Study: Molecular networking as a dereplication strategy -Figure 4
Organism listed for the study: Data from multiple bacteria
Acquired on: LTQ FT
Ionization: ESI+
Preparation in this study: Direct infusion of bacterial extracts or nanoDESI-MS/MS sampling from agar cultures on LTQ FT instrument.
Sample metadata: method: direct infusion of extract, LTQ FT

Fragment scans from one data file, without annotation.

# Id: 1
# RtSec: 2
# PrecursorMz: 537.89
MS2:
362.250 = 201
362.929 = 85
415.792 = 184
416.463 = 96
417.731 = 46
472.498 = 216
473.538 = 51
481.381 = 999
482.000 = 743
483.135 = 95
501.771 = 60
502.613 = 55
514.961 = 44
515.899 = 48
518.190 = 34
519.211 = 32
520.199 = 48
521.199 = 33
523.847 = 129
524.586 = 102
527.471 = 41
529.000 = 345
//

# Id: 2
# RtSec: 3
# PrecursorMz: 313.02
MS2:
247.172 = 128
253.167 = 134
267.197 = 279
268.202 = 131
269.079 = 212
281.224 = 153
282.315 = 225
283.082 = 999
284.199 = 418
285.032 = 366
286.132 = 172
291.254 = 129
293.226 = 853
294.216 = 446
295.147 = 462
296.169 = 274
297.331 = 154
300.754 = 468
301.981 = 279
303.050 = 150
304.037 = 166
304.941 = 145
//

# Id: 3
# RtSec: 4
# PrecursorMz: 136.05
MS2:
73.054 = 25
80.981 = 65
87.899 = 24
88.936 = 114
89.991 = 94
90.940 = 22
93.025 = 73
95.096 = 34
107.052 = 124
108.944 = 39
115.900 = 111
116.881 = 999
117.989 = 55
118.949 = 297
//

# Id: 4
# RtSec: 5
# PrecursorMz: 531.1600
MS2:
362.425 = 205
408.966 = 215
416.010 = 64
441.210 = 93
465.286 = 70
466.079 = 72
471.253 = 144
472.246 = 74
474.412 = 999
475.077 = 504
476.158 = 64
481.586 = 297
488.486 = 56
495.170 = 60
507.663 = 73
511.390 = 62
512.489 = 61
513.995 = 49
517.073 = 206
518.048 = 48
521.777 = 364
522.515 = 157
//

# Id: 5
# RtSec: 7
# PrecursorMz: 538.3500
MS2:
245.218 = 23
352.265 = 21
362.432 = 145
415.814 = 122
417.991 = 34
472.360 = 59
473.049 = 55
474.107 = 21
480.851 = 22
481.563 = 999
482.520 = 124
483.561 = 38
502.155 = 44
515.262 = 43
520.286 = 27
521.275 = 29
523.858 = 70
524.553 = 70
528.922 = 219
529.584 = 80
//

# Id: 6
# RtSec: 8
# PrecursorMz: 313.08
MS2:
135.072 = 100
247.283 = 139
253.180 = 183
265.299 = 203
267.127 = 261
269.249 = 166
271.152 = 105
281.178 = 90
282.036 = 203
283.054 = 999
284.030 = 275
284.882 = 571
286.103 = 174
291.315 = 217
293.123 = 641
294.155 = 336
295.178 = 599
296.234 = 278
297.235 = 134
300.822 = 390
302.297 = 210
304.342 = 143
//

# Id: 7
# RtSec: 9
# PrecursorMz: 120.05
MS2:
71.905 = 148
84.980 = 23
100.903 = 58
102.056 = 139
102.868 = 999
//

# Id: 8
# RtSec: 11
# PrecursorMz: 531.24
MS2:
355.381 = 39
362.250 = 123
362.975 = 72
408.977 = 159
409.964 = 35
416.120 = 39
441.265 = 59
458.742 = 44
471.165 = 120
472.282 = 45
474.568 = 999
475.499 = 115
482.376 = 33
487.537 = 36
488.576 = 52
494.920 = 37
507.847 = 48
511.225 = 40
512.358 = 44
514.333 = 49
516.871 = 122
522.071 = 314
//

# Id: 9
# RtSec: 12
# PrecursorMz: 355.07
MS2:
265.065 = 23
267.123 = 71
269.075 = 68
284.954 = 999
285.950 = 245
287.052 = 113
295.241 = 28
312.808 = 41
337.161 = 23
339.178 = 65
340.173 = 22
//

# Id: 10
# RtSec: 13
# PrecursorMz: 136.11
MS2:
73.076 = 29
81.022 = 82
86.012 = 32
88.968 = 100
90.050 = 104
91.008 = 27
92.985 = 91
95.030 = 39
107.068 = 207
108.976 = 49
116.039 = 123
116.923 = 999
117.888 = 42
118.880 = 459
120.041 = 22
123.874 = 20
125.130 = 22
//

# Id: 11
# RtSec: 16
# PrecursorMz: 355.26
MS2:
265.115 = 22
267.078 = 72
269.065 = 72
285.005 = 999
286.026 = 220
286.988 = 131
295.216 = 29
312.847 = 45
337.182 = 20
339.083 = 64
340.071 = 21
//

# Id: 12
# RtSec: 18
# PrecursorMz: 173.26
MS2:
58.907 = 587
60.025 = 38
85.024 = 28
98.975 = 23
101.040 = 137
111.012 = 29
113.052 = 27
114.964 = 985
117.002 = 999
118.052 = 71
126.977 = 23
128.078 = 44
129.066 = 44
144.940 = 39
145.931 = 23
147.025 = 61
152.971 = 26
154.022 = 45
155.031 = 444
156.040 = 81
157.023 = 90
158.094 = 34
//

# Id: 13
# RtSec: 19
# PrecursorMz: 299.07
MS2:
135.944 = 25
219.201 = 23
254.135 = 30
255.195 = 38
260.988 = 34
263.197 = 25
267.085 = 24
267.988 = 23
268.982 = 33
269.910 = 53
271.039 = 28
273.062 = 26
278.076 = 27
279.106 = 167
280.344 = 100
281.089 = 999
282.126 = 59
283.059 = 129
284.902 = 40
//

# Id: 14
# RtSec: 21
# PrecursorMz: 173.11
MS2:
59.021 = 628
59.993 = 24
84.988 = 37
98.964 = 45
100.941 = 140
111.018 = 54
112.899 = 49
114.913 = 939
115.982 = 71
116.981 = 999
118.000 = 76
127.036 = 25
127.992 = 33
128.961 = 34
145.008 = 25
146.941 = 64
152.034 = 46
153.056 = 27
155.031 = 412
156.044 = 78
157.112 = 37
165.012 = 23
//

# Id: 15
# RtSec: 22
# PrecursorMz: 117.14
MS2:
59.000 = 999
60.051 = 25
70.042 = 61
72.019 = 439
73.009 = 32
84.998 = 64
88.981 = 45
96.971 = 43
97.908 = 44
98.865 = 631
100.001 = 28
//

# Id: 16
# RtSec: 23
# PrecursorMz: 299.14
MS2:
136.115 = 26
219.038 = 32
254.287 = 52
255.232 = 26
261.142 = 26
263.122 = 31
266.977 = 25
269.251 = 49
270.186 = 29
272.931 = 36
279.122 = 203
281.105 = 999
282.140 = 66
283.027 = 119
283.998 = 29
284.938 = 34
288.110 = 37
288.935 = 32
290.067 = 23
//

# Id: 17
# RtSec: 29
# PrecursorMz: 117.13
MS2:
59.007 = 999
60.001 = 30
70.060 = 53
71.925 = 568
73.026 = 60
84.877 = 57
88.984 = 55
96.939 = 49
98.018 = 72
98.993 = 659
100.079 = 27
//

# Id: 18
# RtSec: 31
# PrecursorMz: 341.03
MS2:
259.257 = 73
278.937 = 44
281.137 = 42
285.034 = 41
293.120 = 85
295.248 = 901
296.215 = 109
299.111 = 62
306.139 = 75
308.992 = 58
310.333 = 90
311.031 = 77
312.271 = 335
312.932 = 999
313.932 = 97
321.307 = 254
322.382 = 159
323.382 = 241
324.175 = 575
325.052 = 473
326.006 = 173
326.982 = 62
//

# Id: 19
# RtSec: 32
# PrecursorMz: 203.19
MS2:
86.009 = 209
129.019 = 203
132.130 = 194
141.997 = 291
143.043 = 145
144.911 = 574
156.038 = 165
156.994 = 219
158.963 = 228
171.146 = 155
173.088 = 360
174.086 = 999
175.034 = 222
176.146 = 206
182.006 = 233
183.043 = 395
184.036 = 364
185.023 = 687
186.166 = 948
187.112 = 235
188.097 = 449
192.198 = 422
//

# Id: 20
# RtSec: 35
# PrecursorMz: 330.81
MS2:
166.887 = 143
210.163 = 114
230.965 = 118
256.868 = 238
271.113 = 324
283.093 = 360
284.351 = 158
285.116 = 200
287.108 = 113
288.334 = 167
288.979 = 323
300.248 = 345
300.939 = 999
302.015 = 217
303.084 = 218
307.935 = 126
311.168 = 558
312.266 = 431
313.231 = 330
314.294 = 220
320.028 = 235
320.953 = 203
//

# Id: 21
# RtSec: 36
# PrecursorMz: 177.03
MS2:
58.984 = 276
60.037 = 67
73.014 = 55
87.028 = 102
89.061 = 230
100.960 = 393
115.004 = 249
117.079 = 583
117.988 = 93
131.046 = 100
132.146 = 108
133.014 = 812
134.015 = 61
145.997 = 85
146.906 = 126
155.045 = 210
157.039 = 311
158.176 = 250
158.978 = 999
160.147 = 121
167.133 = 71
168.209 = 55
//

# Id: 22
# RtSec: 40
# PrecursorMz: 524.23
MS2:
295.289 = 94
312.886 = 173
362.380 = 158
401.750 = 111
409.162 = 86
465.383 = 97
467.479 = 999
468.532 = 140
474.496 = 440
487.857 = 88
492.718 = 154
504.292 = 90
505.241 = 132
506.218 = 141
507.208 = 80
508.070 = 160
508.818 = 179
509.900 = 108
510.588 = 105
513.270 = 121
514.825 = 342
515.563 = 127
//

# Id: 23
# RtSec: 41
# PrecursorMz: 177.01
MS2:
59.033 = 331
60.029 = 64
86.983 = 127
89.053 = 318
100.939 = 404
114.997 = 280
116.135 = 91
117.077 = 711
118.000 = 141
130.956 = 112
131.996 = 104
133.036 = 959
146.121 = 130
147.015 = 183
149.017 = 84
154.981 = 229
157.023 = 344
158.163 = 246
159.096 = 999
160.166 = 90
167.083 = 74
168.204 = 66
//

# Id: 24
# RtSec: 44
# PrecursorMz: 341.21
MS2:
259.275 = 59
283.272 = 42
293.191 = 71
295.188 = 746
296.243 = 91
299.261 = 48
306.093 = 100
309.268 = 49
310.169 = 48
310.997 = 80
312.797 = 999
313.951 = 100
315.045 = 41
321.232 = 229
322.186 = 128
323.151 = 197
324.124 = 640
325.057 = 446
326.071 = 172
327.013 = 75
331.226 = 81
333.164 = 49
//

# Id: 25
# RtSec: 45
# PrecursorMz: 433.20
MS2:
155.030 = 999
156.132 = 64
173.058 = 67
217.052 = 156
261.157 = 45
313.154 = 21
345.260 = 80
360.818 = 31
371.212 = 36
373.120 = 22
387.302 = 25
389.197 = 657
390.185 = 122
401.253 = 22
410.127 = 21
413.199 = 39
414.238 = 52
415.228 = 61
416.234 = 32
421.804 = 23
422.944 = 26
424.056 = 26
//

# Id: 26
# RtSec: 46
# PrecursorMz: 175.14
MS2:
58.929 = 452
59.924 = 32
84.915 = 24
86.972 = 49
99.074 = 29
100.979 = 237
111.079 = 26
114.952 = 448
116.957 = 999
117.983 = 66
126.982 = 20
130.965 = 42
144.992 = 36
145.925 = 26
146.899 = 44
154.991 = 379
155.991 = 76
156.978 = 163
158.067 = 47
159.059 = 95
166.863 = 30
//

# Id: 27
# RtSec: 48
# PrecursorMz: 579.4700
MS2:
312.937 = 320
321.245 = 782
323.327 = 912
338.935 = 618
340.786 = 996
397.406 = 195
405.225 = 201
463.341 = 208
464.296 = 170
521.328 = 445
549.359 = 209
550.411 = 999
551.222 = 744
556.600 = 228
557.409 = 283
559.497 = 617
560.414 = 275
561.303 = 307
562.252 = 275
563.205 = 252
565.315 = 436
568.734 = 201
//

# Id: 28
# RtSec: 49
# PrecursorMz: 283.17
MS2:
135.142 = 51
150.070 = 46
152.022 = 248
177.028 = 54
200.125 = 193
219.075 = 140
237.033 = 55
239.109 = 53
240.128 = 46
251.313 = 103
252.189 = 48
257.146 = 58
263.057 = 100
264.075 = 314
265.090 = 572
266.156 = 138
267.104 = 154
268.946 = 999
272.021 = 322
272.843 = 125
274.092 = 69
275.042 = 57
//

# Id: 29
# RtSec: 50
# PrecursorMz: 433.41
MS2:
155.026 = 999
156.121 = 71
173.086 = 68
217.107 = 150
261.147 = 32
313.032 = 24
345.255 = 61
360.807 = 47
371.121 = 33
373.052 = 33
387.139 = 29
388.173 = 27
389.232 = 634
390.290 = 116
403.281 = 34
410.149 = 28
413.250 = 53
414.260 = 65
415.270 = 89
416.332 = 50
417.443 = 33
422.662 = 30
//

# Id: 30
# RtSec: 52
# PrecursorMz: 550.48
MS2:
295.258 = 435
312.831 = 831
323.300 = 104
368.392 = 98
436.746 = 129
437.428 = 84
495.569 = 83
499.576 = 99
521.420 = 298
522.115 = 279
526.747 = 91
529.340 = 194
530.292 = 225
531.346 = 151
532.333 = 216
533.363 = 141
534.417 = 133
536.338 = 128
537.178 = 125
540.056 = 160
541.052 = 999
542.099 = 151
//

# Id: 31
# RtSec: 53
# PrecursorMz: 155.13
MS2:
73.036 = 85
87.996 = 129
95.028 = 71
108.908 = 95
110.003 = 423
111.028 = 281
111.998 = 108
123.922 = 270
125.016 = 199
125.973 = 176
127.077 = 356
128.025 = 88
132.971 = 860
133.924 = 505
134.958 = 741
135.999 = 358
136.951 = 514
137.963 = 315
139.002 = 128
145.130 = 86
145.965 = 999
153.000 = 68
//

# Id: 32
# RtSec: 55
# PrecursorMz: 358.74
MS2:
267.113 = 88
268.243 = 61
269.097 = 139
271.062 = 64
284.938 = 545
285.974 = 231
286.957 = 999
287.940 = 212
288.924 = 77
295.361 = 50
311.073 = 51
312.265 = 43
313.023 = 87
327.183 = 47
329.148 = 43
337.026 = 43
339.167 = 102
340.344 = 103
341.169 = 251
342.267 = 53
345.251 = 43
348.898 = 41
//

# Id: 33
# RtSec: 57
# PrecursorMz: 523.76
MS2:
312.840 = 296
362.404 = 193
401.865 = 165
408.975 = 117
463.302 = 178
465.359 = 92
467.532 = 999
468.419 = 91
469.151 = 98
474.526 = 482
475.383 = 110
492.522 = 280
493.439 = 89
504.167 = 127
505.245 = 114
506.288 = 157
507.333 = 90
508.390 = 140
509.314 = 109
510.129 = 158
514.708 = 294
515.496 = 105
//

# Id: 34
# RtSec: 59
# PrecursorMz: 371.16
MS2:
281.167 = 43
282.026 = 23
283.171 = 20
295.259 = 22
298.883 = 91
299.888 = 20
311.290 = 24
312.922 = 39
323.327 = 154
324.401 = 41
325.318 = 24
327.129 = 27
339.239 = 26
340.143 = 23
340.923 = 126
342.015 = 40
351.112 = 38
352.231 = 41
353.180 = 87
355.049 = 999
356.090 = 83
//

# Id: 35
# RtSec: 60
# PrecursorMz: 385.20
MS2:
203.026 = 115
293.307 = 26
295.275 = 577
296.268 = 106
310.982 = 22
312.321 = 250
312.959 = 999
313.940 = 161
322.726 = 23
325.095 = 24
329.175 = 36
330.831 = 38
340.202 = 22
340.976 = 50
355.013 = 22
355.988 = 32
365.196 = 41
366.221 = 33
367.223 = 58
368.304 = 39
369.321 = 29
//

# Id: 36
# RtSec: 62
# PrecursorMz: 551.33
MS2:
295.217 = 391
313.067 = 565
314.023 = 89
323.272 = 97
340.866 = 99
436.888 = 160
495.553 = 85
521.665 = 444
522.698 = 131
527.145 = 100
529.338 = 115
530.265 = 140
531.357 = 148
532.369 = 175
533.611 = 140
534.481 = 158
535.427 = 89
536.908 = 236
540.065 = 216
541.030 = 999
542.007 = 179
543.062 = 78
//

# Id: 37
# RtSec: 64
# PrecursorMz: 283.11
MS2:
135.043 = 77
152.002 = 397
159.006 = 120
177.091 = 118
200.028 = 340
218.991 = 293
237.070 = 94
239.133 = 98
251.072 = 170
252.018 = 139
253.106 = 116
256.880 = 90
259.887 = 102
263.141 = 190
264.097 = 518
265.080 = 999
266.105 = 243
267.074 = 267
268.231 = 85
268.994 = 506
272.121 = 576
272.757 = 159
//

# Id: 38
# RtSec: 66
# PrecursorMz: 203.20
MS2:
85.953 = 191
129.080 = 171
132.041 = 217
141.978 = 264
144.920 = 568
157.020 = 181
159.058 = 246
170.996 = 156
173.088 = 311
174.208 = 999
176.144 = 147
181.091 = 159
182.108 = 144
183.059 = 330
184.098 = 316
185.038 = 805
186.114 = 816
187.198 = 233
188.061 = 257
192.107 = 306
193.023 = 171
193.958 = 239
//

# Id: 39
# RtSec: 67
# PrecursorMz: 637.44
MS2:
312.912 = 68
368.305 = 71
397.400 = 70
405.436 = 70
414.874 = 96
463.241 = 83
545.225 = 264
546.223 = 92
577.185 = 337
578.254 = 76
579.492 = 130
581.240 = 999
582.244 = 318
583.225 = 69
607.485 = 88
608.732 = 395
609.673 = 145
617.397 = 217
618.248 = 174
619.395 = 143
620.483 = 334
621.385 = 97
//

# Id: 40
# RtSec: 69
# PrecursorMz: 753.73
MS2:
398.262 = 230
503.291 = 132
555.139 = 999
556.017 = 143
588.796 = 136
589.570 = 124
675.532 = 146
695.488 = 146
719.769 = 283
720.516 = 246
721.205 = 142
724.913 = 219
727.884 = 109
728.924 = 131
729.776 = 294
733.150 = 386
734.170 = 273
735.317 = 345
736.236 = 324
737.265 = 193
740.148 = 111
742.628 = 113
//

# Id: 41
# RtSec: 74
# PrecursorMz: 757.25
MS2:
518.414 = 272
520.448 = 304
555.216 = 145
555.999 = 205
565.125 = 148
566.091 = 292
567.151 = 190
573.760 = 179
701.406 = 168
714.172 = 146
726.318 = 704
727.232 = 999
728.015 = 253
728.685 = 152
735.524 = 472
736.288 = 829
737.006 = 358
737.649 = 334
738.385 = 148
739.311 = 493
740.286 = 809
741.218 = 354
//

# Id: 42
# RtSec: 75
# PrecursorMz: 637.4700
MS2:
311.292 = 62
323.178 = 66
397.218 = 69
414.451 = 74
517.245 = 73
545.210 = 209
546.234 = 73
577.146 = 284
578.199 = 71
579.311 = 116
580.679 = 102
581.297 = 999
582.276 = 369
583.378 = 61
607.475 = 65
608.684 = 478
609.617 = 140
617.328 = 255
618.296 = 173
619.301 = 149
620.407 = 315
621.403 = 86
//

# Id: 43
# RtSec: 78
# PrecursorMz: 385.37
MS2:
203.073 = 67
293.294 = 21
295.222 = 594
296.254 = 102
297.175 = 26
311.196 = 29
312.252 = 212
312.927 = 999
313.967 = 170
314.973 = 25
323.317 = 42
325.229 = 25
329.190 = 27
330.710 = 50
340.189 = 31
341.033 = 45
355.274 = 24
365.282 = 37
366.214 = 31
367.198 = 59
368.185 = 41
369.120 = 25
//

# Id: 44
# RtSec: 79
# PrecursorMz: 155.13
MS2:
88.089 = 92
95.051 = 71
101.952 = 83
109.981 = 392
110.981 = 486
112.062 = 88
118.840 = 203
123.907 = 217
124.896 = 207
125.981 = 123
127.008 = 429
128.140 = 123
133.104 = 675
133.931 = 422
134.896 = 657
135.955 = 337
136.965 = 361
138.058 = 369
139.020 = 79
145.063 = 147
146.085 = 999
147.095 = 112
//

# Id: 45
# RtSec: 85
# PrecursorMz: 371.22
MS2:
281.183 = 47
282.073 = 32
283.281 = 21
295.206 = 23
298.810 = 107
299.917 = 23
312.923 = 49
323.276 = 172
324.327 = 56
325.345 = 32
327.225 = 37
334.919 = 22
339.361 = 23
341.130 = 117
342.109 = 28
342.982 = 21
351.308 = 37
352.435 = 43
353.309 = 71
355.040 = 999
356.054 = 278
361.366 = 22
//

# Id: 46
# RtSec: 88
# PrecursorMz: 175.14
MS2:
59.001 = 424
60.029 = 38
84.931 = 24
87.049 = 53
99.094 = 27
100.971 = 227
114.943 = 454
116.963 = 999
117.985 = 81
129.007 = 33
130.112 = 28
131.067 = 37
145.095 = 32
146.066 = 25
147.011 = 52
151.928 = 35
155.079 = 261
156.060 = 61
157.011 = 132
158.086 = 60
158.996 = 66
167.064 = 27
//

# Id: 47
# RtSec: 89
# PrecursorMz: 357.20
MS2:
267.008 = 110
268.087 = 28
269.010 = 71
284.966 = 999
286.000 = 272
287.010 = 154
288.039 = 27
295.156 = 43
312.936 = 58
337.174 = 24
339.114 = 63
340.138 = 27
341.091 = 22
//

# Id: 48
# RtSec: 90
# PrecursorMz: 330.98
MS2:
166.992 = 163
211.159 = 119
257.014 = 151
271.198 = 302
283.063 = 490
284.236 = 141
285.099 = 175
287.153 = 118
288.786 = 516
299.315 = 172
300.216 = 298
300.884 = 999
301.937 = 246
302.924 = 138
311.225 = 433
312.243 = 487
313.169 = 212
314.125 = 287
315.019 = 137
320.079 = 257
321.098 = 195
323.034 = 146
//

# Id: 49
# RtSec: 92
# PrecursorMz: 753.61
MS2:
398.149 = 191
512.186 = 78
555.098 = 999
555.996 = 101
588.876 = 146
589.547 = 119
675.497 = 157
695.280 = 164
719.807 = 174
720.472 = 134
721.210 = 278
724.758 = 156
725.711 = 98
728.788 = 104
729.482 = 155
732.834 = 118
733.621 = 297
734.458 = 197
735.376 = 208
736.243 = 262
737.177 = 131
742.194 = 171
//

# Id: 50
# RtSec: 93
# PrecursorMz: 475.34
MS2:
355.153 = 203
385.294 = 214
413.245 = 39
415.116 = 999
416.117 = 52
417.773 = 51
428.350 = 27
429.335 = 22
444.885 = 44
446.194 = 26
447.343 = 23
455.255 = 63
456.233 = 70
457.287 = 66
458.392 = 40
465.489 = 27
//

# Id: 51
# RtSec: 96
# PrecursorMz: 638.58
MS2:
425.486 = 61
454.535 = 45
463.337 = 54
516.626 = 54
517.333 = 82
546.248 = 60
549.837 = 152
577.159 = 241
578.237 = 84
579.417 = 119
581.225 = 999
582.250 = 320
583.217 = 99
607.521 = 61
608.644 = 406
609.573 = 103
617.300 = 115
618.236 = 154
619.292 = 87
620.474 = 296
621.562 = 146
622.495 = 104
//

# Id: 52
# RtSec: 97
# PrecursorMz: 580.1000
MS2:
295.237 = 194
312.992 = 298
321.291 = 117
322.265 = 156
323.341 = 999
324.336 = 169
339.358 = 161
340.185 = 238
340.926 = 885
341.999 = 166
463.381 = 169
521.386 = 259
525.248 = 150
550.616 = 953
551.631 = 323
557.553 = 164
559.233 = 278
560.248 = 447
561.422 = 430
562.390 = 203
563.386 = 232
569.963 = 122
//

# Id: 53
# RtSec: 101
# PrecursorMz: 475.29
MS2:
355.203 = 188
356.296 = 46
384.674 = 28
385.277 = 206
386.275 = 47
413.200 = 32
415.102 = 999
416.143 = 145
417.689 = 44
418.453 = 32
428.303 = 27
430.159 = 24
443.335 = 33
444.689 = 32
455.200 = 87
456.257 = 79
457.291 = 56
458.298 = 51
459.362 = 29
462.182 = 26
464.721 = 36
465.771 = 37
//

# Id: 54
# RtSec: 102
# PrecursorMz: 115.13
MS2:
56.998 = 34
58.996 = 999
68.961 = 110
70.044 = 163
70.954 = 33
72.005 = 29
73.056 = 106
85.996 = 74
87.014 = 98
88.075 = 26
97.001 = 696
98.039 = 74
//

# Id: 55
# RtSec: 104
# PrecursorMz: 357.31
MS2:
267.073 = 109
268.100 = 21
269.160 = 78
270.044 = 22
284.989 = 999
286.031 = 250
286.948 = 176
287.929 = 32
295.165 = 35
312.999 = 43
339.209 = 55
340.093 = 22
//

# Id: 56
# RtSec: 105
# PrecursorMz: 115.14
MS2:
56.968 = 42
58.964 = 999
68.950 = 104
69.958 = 195
71.056 = 40
71.972 = 30
73.049 = 130
85.987 = 81
86.978 = 99
88.015 = 23
96.994 = 656
97.997 = 58
//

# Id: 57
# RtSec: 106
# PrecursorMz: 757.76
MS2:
516.719 = 184
517.484 = 104
518.473 = 284
519.557 = 119
520.436 = 225
556.722 = 147
565.825 = 185
566.717 = 142
574.064 = 274
701.573 = 98
725.731 = 114
726.733 = 917
727.784 = 999
733.460 = 102
734.827 = 150
735.690 = 741
736.698 = 802
737.457 = 253
738.365 = 230
739.634 = 688
740.677 = 617
741.699 = 183
//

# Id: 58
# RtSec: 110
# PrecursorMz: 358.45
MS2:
267.160 = 98
268.122 = 118
269.138 = 105
270.078 = 72
271.033 = 45
284.964 = 639
285.947 = 999
286.917 = 766
287.928 = 150
289.016 = 53
295.213 = 28
302.840 = 26
311.315 = 30
312.297 = 35
313.097 = 48
313.978 = 46
338.403 = 44
339.246 = 54
340.125 = 97
341.101 = 179
342.252 = 31
347.915 = 27
//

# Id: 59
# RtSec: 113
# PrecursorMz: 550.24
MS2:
295.281 = 523
312.843 = 999
323.294 = 103
425.447 = 96
436.679 = 148
521.665 = 628
522.618 = 161
526.514 = 92
527.467 = 264
528.656 = 86
529.750 = 302
530.577 = 131
531.509 = 285
532.708 = 318
533.695 = 156
534.425 = 97
536.400 = 172
537.247 = 190
539.057 = 98
540.071 = 235
540.812 = 622
541.541 = 485
//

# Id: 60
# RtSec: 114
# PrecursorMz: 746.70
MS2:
382.184 = 108
384.279 = 120
546.045 = 215
547.871 = 210
548.812 = 95
554.871 = 999
555.524 = 757
580.887 = 100
582.491 = 142
583.429 = 102
659.529 = 127
661.516 = 120
713.593 = 160
720.208 = 90
722.375 = 137
725.707 = 115
726.551 = 310
727.567 = 286
728.529 = 546
729.409 = 178
730.457 = 112
734.723 = 92
//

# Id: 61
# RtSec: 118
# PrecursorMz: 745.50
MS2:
382.300 = 52
384.325 = 52
520.422 = 49
546.099 = 134
547.113 = 64
548.029 = 133
555.000 = 999
555.937 = 88
581.092 = 167
582.224 = 192
631.661 = 71
659.482 = 79
660.762 = 63
661.596 = 65
713.146 = 77
721.323 = 69
722.234 = 79
725.375 = 218
726.522 = 220
727.557 = 161
728.589 = 264
729.536 = 86
//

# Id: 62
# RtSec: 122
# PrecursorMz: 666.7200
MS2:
312.942 = 163
397.251 = 183
427.107 = 248
428.099 = 160
521.440 = 138
538.196 = 161
545.389 = 160
550.135 = 127
551.719 = 131
604.252 = 130
605.267 = 386
606.312 = 134
608.386 = 396
629.288 = 140
637.513 = 999
638.240 = 963
639.448 = 190
646.468 = 428
647.425 = 438
648.448 = 387
649.530 = 409
650.483 = 269
//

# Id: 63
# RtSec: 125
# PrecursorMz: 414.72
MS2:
295.197 = 70
301.227 = 74
312.772 = 65
323.284 = 992
324.259 = 194
325.233 = 55
339.691 = 99
340.875 = 999
341.963 = 153
344.820 = 133
355.089 = 82
368.662 = 43
369.288 = 69
379.860 = 84
383.210 = 51
385.059 = 42
387.054 = 45
395.213 = 106
396.224 = 77
397.214 = 110
398.393 = 47
404.916 = 92
//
